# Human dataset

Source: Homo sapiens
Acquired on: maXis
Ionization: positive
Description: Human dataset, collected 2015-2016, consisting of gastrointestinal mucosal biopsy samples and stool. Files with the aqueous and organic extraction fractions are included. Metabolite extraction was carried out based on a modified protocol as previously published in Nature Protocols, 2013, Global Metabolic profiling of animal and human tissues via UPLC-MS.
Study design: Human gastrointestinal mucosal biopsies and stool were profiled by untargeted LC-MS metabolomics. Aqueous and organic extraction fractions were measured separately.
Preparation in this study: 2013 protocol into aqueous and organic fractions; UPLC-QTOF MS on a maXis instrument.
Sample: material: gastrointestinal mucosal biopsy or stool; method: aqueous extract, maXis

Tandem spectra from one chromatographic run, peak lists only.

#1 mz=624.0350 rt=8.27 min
393.972 3
413.976 2
415.974 2
475.994 3
477.989 6
540.005 13
558.019 5
622.029 100
624.033 3

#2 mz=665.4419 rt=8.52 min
180.083 8
189.114 7
211.033 7
221.146 10
244.124 8
316.080 8
372.860 8
375.150 8
398.345 8
399.940 9
426.833 8
433.412 7
452.380 8
461.775 7
464.250 8
472.823 8
477.182 8
478.056 8
480.985 9
484.917 8
533.785 8
540.008 13
554.873 8
562.461 9
587.567 8
622.025 100
623.030 15
665.443 46

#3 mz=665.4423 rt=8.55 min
125.992 8
129.098 7
240.126 8
252.832 8
283.725 9
305.916 9
314.776 9
351.967 9
362.943 8
371.965 9
433.764 8
452.202 8
458.232 8
460.343 9
475.101 9
476.000 9
477.989 14
478.990 9
481.819 9
504.955 8
532.438 8
562.390 9
589.126 8
597.980 8
622.029 100
623.036 18
654.701 10
665.450 35

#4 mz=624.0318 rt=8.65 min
393.969 3
413.977 2
415.975 3
455.985 4
475.993 5
477.990 5
540.006 13
558.013 5
622.028 100
624.029 3

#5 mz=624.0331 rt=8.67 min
331.952 3
393.971 3
413.978 2
455.989 3
475.995 3
477.989 6
540.006 13
541.005 2
558.016 4
622.028 100
624.034 3

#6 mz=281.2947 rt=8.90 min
96.087 9
117.070 10
119.038 7
130.964 10
134.936 8
136.924 9
138.937 8
143.084 10
147.114 8
150.897 11
156.893 16
157.887 7
158.927 7
177.075 10
193.915 8
194.950 8
200.855 10
201.105 9
202.188 7
223.068 10
229.830 8
230.899 8
232.936 11
238.888 7
238.937 10
242.122 8
242.922 8
281.294 100

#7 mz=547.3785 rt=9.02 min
144.993 7
224.965 7
225.091 10
232.921 7
280.043 9
283.863 8
303.797 9
303.828 9
307.216 7
313.347 10
325.020 9
328.293 10
331.953 7
332.333 7
335.866 11
371.858 7
373.060 8
382.802 9
401.769 7
415.799 7
423.243 10
424.944 10
442.948 8
443.409 9
451.145 11
462.939 10
479.558 8
547.381 100

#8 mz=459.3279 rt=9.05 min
154.928 7
176.078 7
190.875 7
204.108 8
212.960 8
232.927 8
251.849 7
256.845 7
262.892 8
278.849 8
280.933 7
299.352 8
303.051 7
336.844 7
337.197 8
341.933 7
349.139 8
351.935 8
355.126 7
364.993 10
365.834 7
366.783 7
369.164 14
370.152 7
371.812 7
391.157 9
437.291 7
459.329 100

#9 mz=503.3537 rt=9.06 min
150.936 13
221.960 12
237.002 13
268.955 12
270.913 12
274.948 15
278.048 13
279.903 12
286.894 12
291.338 15
310.213 12
311.848 12
316.958 15
333.863 12
334.372 15
335.348 12
346.319 15
353.859 13
357.357 16
362.314 12
386.229 16
420.798 13
441.993 12
445.041 16
473.143 13
475.132 14
475.731 14
503.356 100

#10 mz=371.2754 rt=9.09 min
124.000 10
136.922 10
136.990 11
149.942 11
161.982 10
171.946 10
173.878 10
186.912 10
186.966 13
195.912 10
198.969 12
206.956 12
239.928 10
248.904 11
266.818 10
267.911 11
269.941 10
275.922 9
281.066 12
285.986 13
289.128 11
296.929 10
303.779 11
312.312 11
344.026 10
353.953 10
371.277 100

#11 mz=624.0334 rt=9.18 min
393.972 3
413.976 2
415.974 2
455.988 3
475.994 4
477.989 5
540.005 14
558.013 4
622.029 100

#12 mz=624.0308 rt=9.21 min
331.953 2
393.972 3
415.973 3
455.988 3
475.993 3
477.989 5
540.008 16
541.006 2
558.015 5
622.029 100
624.032 3

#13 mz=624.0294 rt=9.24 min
393.969 4
413.977 2
415.972 3
455.987 3
475.994 4
477.989 6
540.006 16
541.009 3
558.016 5
622.029 100
624.031 2

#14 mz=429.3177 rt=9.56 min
116.976 10
139.962 12
144.947 12
181.102 10
200.972 13
200.998 9
214.925 10
216.934 11
224.086 11
224.943 11
227.849 11
235.983 11
238.811 11
239.063 10
267.950 11
272.863 11
291.767 10
303.811 14
305.975 12
316.841 10
324.884 10
338.402 11
342.835 10
356.350 12
357.192 12
380.213 9
421.492 10
429.320 100

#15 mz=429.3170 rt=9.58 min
137.060 7
151.007 8
167.889 7
178.884 9
178.934 7
184.152 8
221.895 7
224.933 10
232.912 7
235.925 7
257.828 7
266.873 7
270.868 8
271.825 10
281.955 8
301.211 9
308.131 7
313.351 7
315.875 8
321.196 7
324.317 8
334.369 7
341.863 7
349.102 7
352.838 7
358.231 8
358.415 7
429.318 100

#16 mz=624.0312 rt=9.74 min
393.971 3
413.977 2
415.971 2
455.988 3
475.992 3
477.989 5
540.006 16
541.009 2
558.018 4
622.028 100
624.035 3

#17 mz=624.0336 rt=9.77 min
393.969 4
413.977 3
415.971 3
455.988 4
475.993 3
477.988 4
540.006 15
541.010 2
558.016 5
622.029 100
624.034 2

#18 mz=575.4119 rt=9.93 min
139.000 11
191.162 9
224.870 10
273.949 9
288.922 9
296.200 9
343.820 12
369.425 9
380.893 9
384.393 11
384.908 12
392.323 9
403.179 9
406.835 14
412.774 9
415.893 11
418.999 10
421.983 9
435.742 10
438.261 10
439.767 9
451.756 11
474.447 10
510.273 10
540.783 12
542.720 11
555.638 9
575.411 100

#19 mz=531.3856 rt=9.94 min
135.010 9
142.901 10
173.907 9
232.909 9
245.027 9
248.820 9
255.024 9
261.987 10
267.898 9
302.923 12
319.013 9
339.846 10
355.303 9
357.358 10
366.817 11
375.830 10
384.100 10
386.812 12
409.473 16
417.811 12
426.180 10
426.907 9
428.826 9
431.376 12
457.802 12
467.829 10
487.814 9
531.387 100

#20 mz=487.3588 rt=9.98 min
132.990 7
137.062 8
169.007 8
203.892 7
248.845 8
253.805 8
272.810 9
273.340 8
309.884 9
314.222 8
314.818 10
318.384 9
321.217 7
326.033 8
329.965 7
345.823 9
351.389 7
363.182 8
363.346 10
365.005 7
368.894 7
381.717 8
390.469 8
391.023 10
421.382 9
427.269 9
469.531 8
487.361 100

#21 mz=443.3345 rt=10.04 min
131.933 9
161.006 8
162.921 8
165.018 9
169.049 8
193.918 10
196.964 9
205.005 9
206.933 10
213.053 10
220.927 10
258.980 8
287.955 8
287.978 8
293.940 8
303.020 9
307.335 9
310.034 11
311.381 8
311.975 8
320.757 12
321.025 10
348.857 8
366.886 10
379.181 9
397.206 8
419.285 8
443.333 100

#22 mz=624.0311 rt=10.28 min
331.951 2
393.970 3
413.976 4
455.988 3
475.994 3
477.990 7
540.004 11
541.010 2
558.016 4
622.029 100
624.033 3

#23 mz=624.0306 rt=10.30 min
393.971 3
415.972 3
455.987 3
475.990 3
477.987 5
540.005 15
541.008 2
558.016 5
622.029 100
624.034 2

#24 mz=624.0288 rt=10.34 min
331.953 2
393.971 3
413.979 2
415.974 3
455.987 3
475.990 4
477.993 4
540.005 14
558.015 4
622.028 100

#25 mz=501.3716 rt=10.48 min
136.922 8
142.935 9
167.938 10
184.988 8
195.070 10
229.936 8
243.062 10
266.886 10
282.905 8
282.938 8
289.030 10
310.385 9
326.403 9
331.772 9
336.202 9
345.128 13
355.359 9
361.796 10
367.420 10
374.419 10
377.173 9
378.314 10
380.780 9
385.338 12
386.073 9
389.993 9
428.826 9
501.373 100

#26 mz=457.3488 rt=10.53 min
101.944 9
133.928 7
134.059 7
212.945 7
222.922 7
227.822 8
232.945 7
246.996 9
250.298 10
250.906 9
273.843 9
287.867 9
297.822 10
301.025 9
311.360 8
312.288 9
318.878 7
320.380 8
323.218 9
324.837 9
330.931 8
339.934 8
375.305 7
412.309 9
426.217 10
437.183 8
451.830 7
457.344 100

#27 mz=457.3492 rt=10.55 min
128.954 8
147.117 8
157.895 11
163.010 8
194.869 9
195.025 11
234.954 10
246.937 8
258.164 12
276.944 10
285.172 11
295.189 8
308.949 9
309.866 10
315.217 9
315.956 9
331.210 10
341.396 9
341.889 10
367.195 9
373.318 10
375.802 9
376.787 8
388.850 9
393.984 8
400.454 12
402.895 10
457.345 100

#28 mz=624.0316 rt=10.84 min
331.955 2
393.969 3
413.971 2
415.972 2
455.989 3
475.993 3
477.988 7
540.004 17
541.006 2
558.016 6
622.030 100
624.031 3

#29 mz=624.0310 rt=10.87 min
393.969 3
413.978 3
455.986 2
475.993 4
477.991 5
540.006 14
558.016 4
622.029 100
624.032 3

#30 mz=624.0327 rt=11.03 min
331.952 3
393.969 4
413.976 2
415.970 2
455.986 5
475.991 3
477.988 6
540.004 16
541.005 3
558.016 6
622.029 100
624.035 4

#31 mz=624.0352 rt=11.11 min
393.970 4
413.975 3
455.987 3
477.989 5
540.005 13
558.016 5
622.029 100
624.036 4

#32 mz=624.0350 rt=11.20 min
393.970 3
413.977 3
415.972 2
455.984 4
475.995 4
477.989 6
540.005 13
558.014 4
622.029 100
624.033 3

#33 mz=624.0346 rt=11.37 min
331.954 3
393.971 4
413.979 3
415.972 3
455.985 3
475.992 4
477.989 7
540.006 12
541.009 3
558.018 6
622.030 100
624.030 4

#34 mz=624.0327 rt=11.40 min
393.974 4
413.976 2
415.973 3
455.988 3
475.993 4
477.989 6
540.006 13
541.009 2
558.015 5
622.029 100
624.036 3

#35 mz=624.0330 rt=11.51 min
393.971 5
413.976 3
455.987 3
475.992 3
477.989 5
540.006 14
541.008 2
558.020 8
622.028 100
624.034 3

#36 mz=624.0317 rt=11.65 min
393.969 3
413.975 4
415.970 2
455.985 3
475.994 3
477.990 5
540.006 16
541.011 2
558.015 3
622.029 100
624.032 2

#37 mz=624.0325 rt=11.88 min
393.971 5
413.977 3
455.988 3
475.996 4
477.987 6
540.006 14
558.015 6
622.030 100
624.035 4

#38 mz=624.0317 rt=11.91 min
331.952 2
393.971 3
413.977 2
415.972 3
455.988 3
475.995 4
477.988 7
540.008 13
541.010 2
558.018 6
622.029 100
624.034 3

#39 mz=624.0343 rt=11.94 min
393.971 5
413.978 2
415.971 3
455.988 3
475.992 4
477.989 6
540.005 16
541.007 3
558.017 5
622.029 100
624.034 3

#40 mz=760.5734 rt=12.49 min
47.043 6
104.110 7
107.979 6
113.133 7
124.998 7
184.073 100
185.081 5
190.911 6
203.114 6
244.049 8
344.931 7
353.291 8
368.702 7
369.792 6
398.763 8
405.840 7
457.185 7
461.976 6
542.631 6
571.022 5
580.986 8
631.571 6
757.495 6
757.551 7
758.003 6
758.507 15
758.549 13
759.011 6

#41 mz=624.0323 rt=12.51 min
393.970 3
413.976 2
415.970 3
455.987 3
475.994 4
477.988 7
540.004 13
558.016 4
622.028 100
624.032 3

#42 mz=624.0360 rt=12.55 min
351.964 2
393.970 5
455.986 2
475.993 3
477.991 7
540.006 15
558.018 5
622.029 100
624.030 2

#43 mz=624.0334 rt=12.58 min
331.954 3
393.970 6
415.975 3
455.985 3
475.994 4
477.990 4
540.005 14
541.008 2
558.016 5
622.029 100

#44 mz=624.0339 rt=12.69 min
393.972 2
415.974 3
455.989 2
475.992 4
477.986 5
540.005 10
558.016 3
622.029 100

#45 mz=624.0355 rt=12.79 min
353.949 2
393.970 4
413.977 3
415.975 3
455.988 3
475.993 2
477.989 5
540.005 14
541.008 5
558.013 4
622.029 100
624.029 2

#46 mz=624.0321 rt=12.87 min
393.969 5
413.976 2
415.973 3
455.988 3
475.992 3
477.986 10
540.004 16
541.009 2
558.014 5
622.029 100
624.035 3

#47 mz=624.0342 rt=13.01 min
351.958 2
393.970 2
455.990 3
475.995 3
477.990 4
540.005 13
541.007 2
558.016 4
622.029 100
624.035 3

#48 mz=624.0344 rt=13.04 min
331.953 3
393.970 3
413.979 2
415.968 2
455.987 4
475.993 3
477.991 6
540.006 12
541.008 3
558.015 5
622.029 100
624.038 3

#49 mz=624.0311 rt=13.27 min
331.952 2
351.966 3
393.971 4
413.977 3
415.967 4
455.985 5
475.994 3
477.992 6
540.005 15
541.008 3
558.016 7
622.029 100

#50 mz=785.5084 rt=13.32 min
137.090 7
144.031 6
161.125 6
184.073 100
184.149 6
185.075 9
186.077 9
190.894 10
284.812 6
285.817 7
317.089 7
419.704 6
439.770 6
454.944 6
460.843 6
573.374 6
579.523 7
591.350 6
591.384 6
600.635 7
603.525 9
603.554 10
624.508 6
642.688 6
674.045 8
734.009 7
763.502 8
785.512 24

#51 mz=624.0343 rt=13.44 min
393.972 2
455.987 3
477.986 4
540.005 12
558.018 3
622.029 100
624.033 4
